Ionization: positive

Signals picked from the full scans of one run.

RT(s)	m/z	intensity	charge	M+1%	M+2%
1134	156.967	1.3e1	-	-	-
1134	179.066	3.5e0	-	-	-
1134	210.943	1.3e1	-	-	-
1134	154.988	1.3e1	-	-	-
1134	111.024	1.2e1	-	-	-
1134	144.993	9.1e0	-	-	-
1134	160.997	4.7e0	-	-	-
1135	145.954	3.4e1	-	-	-
1135	208.927	3.0e0	-	-	-
1135	118.945	5.9e1	-	-	-
1135	159.969	1.4e1	-	-	-
1135	114.965	8.1e0	-	-	-
1136	128.952	2.3e1	-	-	-
1136	100.929	9.1e0	-	-	-
1137	157.041	9.1e0	-	-	-
1138	143.963	4.8e1	-	-	-
1138	101.046	1.2e1	-	-	-
1138	146.939	3.3e1	-	-	-
1138	129.963	2.0e0	-	-	-
1139	115.980	2.0e0	-	-	-
1140	107.950	3.1e1	-	-	-
1140	117.935	2.5e1	-	-	-
1140	107.068	6.1e0	-	-	-
1140	113.967	4.1e1	-	-	-
1140	246.868	8.1e0	-	-	-
1141	223.892	6.1e0	-	-	-
1141	149.969	8.1e0	-	-	-
1141	155.987	4.1e0	-	-	-
1141	275.921	3.0e0	-	-	-
1142	118.945	6.6e1	-	-	-
1142	260.898	3.0e0	-	-	-
1142	113.970	2.9e1	-	-	-
1142	498.761	4.1e0	-	-	-
1142	201.066	3.0e0	-	-	-
1143	293.842	6.1e0	-	-	-
1144	154.969	1.7e1	-	-	-
1144	139.037	1.3e1	-	-	-
1144	102.090	3.0e0	-	-	-
1144	143.968	5.2e1	-	-	-
1144	135.948	5.0e1	-	-	-
1144	147.056	7.8e0	-	-	-
1144	140.964	6.6e0	-	-	-
1145	147.045	4.1e0	-	-	-
1146	171.153	9.1e0	-	-	-
1146	105.972	3.0e0	-	-	-
1146	103.957	2.0e0	-	-	-
1147	130.971	6.5e1	-	-	-
1147	136.952	1.0e1	-	-	-
1147	100.927	8.1e0	-	-	-
1147	138.955	3.0e0	-	-	-
1148	305.856	6.1e0	-	-	-
1149	106.992	7.1e0	-	-	-
1149	221.042	6.1e0	-	-	-
1150	113.966	3.6e1	-	-	-
1150	117.935	2.8e1	-	-	-
1150	107.954	2.6e1	-	-	-
1150	130.003	6.1e0	-	-	-
1150	171.983	5.1e0	-	-	-
1150	161.985	4.1e0	-	-	-
1150	125.978	3.0e0	-	-	-
1150	161.960	3.0e0	-	-	-
1151	176.983	4.1e0	-	-	-
1151	259.928	3.0e0	-	-	-
1151	159.982	1.3e1	-	-	-
1151	100.932	1.0e1	-	-	-
1151	133.960	5.1e0	-	-	-
1152	158.004	9.2e0	-	-	-
1152	453.773	4.1e0	-	-	-
1153	191.946	1.0e1	-	-	-
1154	137.964	7.1e0	-	-	-
1154	101.103	2.0e0	-	-	-
1155	118.945	5.7e1	-	-	-
1155	107.971	6.8e0	-	-	-
1156	117.940	3.3e1	-	-	-
1156	139.025	2.2e1	-	-	-
1156	111.032	2.2e1	-	-	-
1156	111.977	4.1e0	-	-	-
1157	145.943	4.1e1	-	-	-
1157	420.783	3.0e0	-	-	-
1157	147.963	4.1e0	-	-	-
1158	126.944	9.1e0	-	-	-
1158	119.052	5.5e0	-	-	-
1159	135.949	4.9e1	-	-	-
1159	221.038	7.0e0	-	-	-
1159	130.006	7.4e0	-	-	-
1159	133.919	2.0e0	-	-	-
1160	159.977	1.9e1	-	-	-
1160	151.951	1.3e1	-	-	-
1160	338.842	9.1e0	-	-	-
1160	118.949	4.9e1	-	-	-
1160	117.945	2.0e1	-	-	-
1160	156.970	1.4e1	-	-	-
1160	187.945	9.1e0	-	-	-
1161	143.963	4.8e1	-	-	-
1161	107.949	2.1e1	-	-	-
1161	139.018	1.9e1	-	-	-
1161	210.912	1.0e1	-	-	-
1161	100.931	7.1e0	-	-	-
1161	148.927	3.0e0	-	-	-
1161	186.005	6.1e0	-	-	-
1161	102.098	4.1e0	-	-	-
1162	143.113	4.1e0	-	-	-
1163	669.615	2.0e0	-	-	-
1163	275.903	7.1e0	-	-	-
1163	307.854	3.0e0	-	-	-
1164	258.876	1.1e1	-	-	-
1164	128.953	2.5e1	-	-	-
1164	193.926	1.6e1	-	-	-
1164	144.980	7.1e0	-	-	-
1165	100.933	6.3e0	-	-	-
1165	118.946	5.5e1	-	-	-
1166	241.879	1.1e1	-	-	-
1167	135.946	4.3e1	-	-	-
1167	184.990	2.1e1	-	-	-
